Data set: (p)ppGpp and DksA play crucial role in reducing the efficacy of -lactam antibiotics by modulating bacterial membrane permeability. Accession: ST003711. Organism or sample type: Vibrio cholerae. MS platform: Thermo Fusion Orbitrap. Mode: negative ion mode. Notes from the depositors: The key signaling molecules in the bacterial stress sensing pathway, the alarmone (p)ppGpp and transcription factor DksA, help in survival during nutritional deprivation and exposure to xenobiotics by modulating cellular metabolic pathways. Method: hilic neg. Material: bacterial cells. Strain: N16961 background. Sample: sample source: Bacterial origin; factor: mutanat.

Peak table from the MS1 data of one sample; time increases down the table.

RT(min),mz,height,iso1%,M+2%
1.65,361.7132,7.5e3,-,-
1.65,162.9398,6.1e3,-,-
1.65,283.7862,5.9e3,-,-
1.65,416.8476,5.9e3,-,-
1.65,357.7189,5.8e3,-,-
1.65,134.8659,5.6e3,-,-
1.65,267.2331,5.1e3,-,-
1.68,259.8163,4.6e4,-,-
1.68,241.0831,3.7e4,-,-
1.68,119.9468,3.1e4,-,-
1.68,270.9554,2.0e4,-,-
1.68,114.9339,1.8e4,-,-
1.68,301.1043,1.6e4,-,-
1.68,213.8799,1.3e4,-,-
1.68,690.3806,1.3e4,-,-
1.68,990.1054,1.2e4,-,-
1.68,692.3779,1.1e4,-,-
1.68,121.9439,1.1e4,-,-
1.68,261.8926,8.8e3,-,-
1.68,154.8686,8.7e3,-,-
1.68,986.1115,8.4e3,-,-
1.68,764.3137,8.0e3,-,-
1.68,160.9113,6.3e3,-,-
1.68,672.4110,5.8e3,-,-
1.68,263.8897,5.7e3,-,-
1.68,694.3752,5.7e3,-,-
1.71,484.5567,4.9e4,-,-
1.71,318.7202,4.5e4,-,-
1.71,155.8655,4.5e4,-,-
1.71,410.6241,4.3e4,-,-
1.71,556.4921,4.1e4,-,-
1.71,199.8050,3.9e4,-,-
1.71,558.4893,3.7e4,-,-
1.71,314.7259,3.4e4,-,-
1.71,390.6556,3.4e4,-,-
1.71,554.4948,3.4e4,-,-
1.71,242.7903,3.2e4,-,-
1.71,404.6324,3.1e4,-,-
1.71,96.9696,3.1e4,-,-
1.71,466.5853,3.0e4,-,-
1.71,464.5880,2.8e4,-,-
1.71,630.4247,2.7e4,-,-
1.71,706.3543,2.6e4,-,-
1.71,632.4219,2.4e4,-,-
1.71,392.6528,2.4e4,-,-
1.71,540.5181,2.4e4,-,-
1.71,468.5826,2.3e4,-,-
1.71,240.7933,2.2e4,-,-
1.71,542.5153,2.1e4,-,-
1.71,176.0386,2.1e4,-,-
1.71,478.5650,2.1e4,-,-
1.71,704.3576,1.9e4,-,-
1.71,320.7174,1.8e4,-,-
1.71,616.4479,1.8e4,-,-
1.71,560.4865,1.8e4,-,-
1.71,486.5541,1.8e4,-,-
1.71,538.5206,1.8e4,-,-
1.71,634.4194,1.6e4,-,-
1.71,128.9990,1.6e4,-,-
1.71,244.7874,1.6e4,-,-
1.71,688.3834,1.6e4,-,-
1.71,708.3516,1.6e4,-,-
1.71,388.6584,1.5e4,-,-
1.71,614.4509,1.5e4,-,-
1.71,628.4274,1.4e4,-,-
1.71,155.9110,1.3e4,-,-
1.71,412.6217,1.2e4,-,-
1.71,702.3603,1.2e4,-,-
1.71,394.6501,1.2e4,-,-
1.71,300.7491,1.1e4,-,-
1.71,988.1081,1.1e4,-,-
1.71,612.4538,1.1e4,-,-
1.71,618.4454,1.1e4,-,-
1.71,544.5126,1.0e4,-,-
1.71,710.3494,1.0e4,-,-
1.71,552.4976,9.7e3,-,-
1.71,124.0515,9.7e3,-,-
1.71,762.3162,9.1e3,-,-
1.71,524.5446,8.6e3,-,-
1.71,686.3867,8.4e3,-,-
1.71,782.2843,8.3e3,-,-
1.71,470.5802,8.1e3,-,-
1.71,766.3105,5.7e3,-,-
1.71,294.7320,5.4e3,-,-
1.71,970.1378,5.3e3,-,-
1.74,115.9205,5.2e4,-,-
1.74,132.9000,4.9e4,-,-
1.74,186.8284,3.6e4,-,-
1.74,164.8382,2.7e4,-,-
1.74,262.7589,2.4e4,-,-
1.74,166.9837,2.0e4,-,-
1.74,96.9220,1.8e4,-,-
1.74,100.9335,1.7e4,-,-
1.74,166.8605,1.5e4,-,-
1.74,168.8575,1.4e4,-,-
1.74,338.6888,1.3e4,-,-
1.74,329.1527,1.3e4,-,-
1.74,231.0446,1.2e4,-,-
1.74,308.2364,1.2e4,-,-
1.74,111.0084,1.2e4,-,-
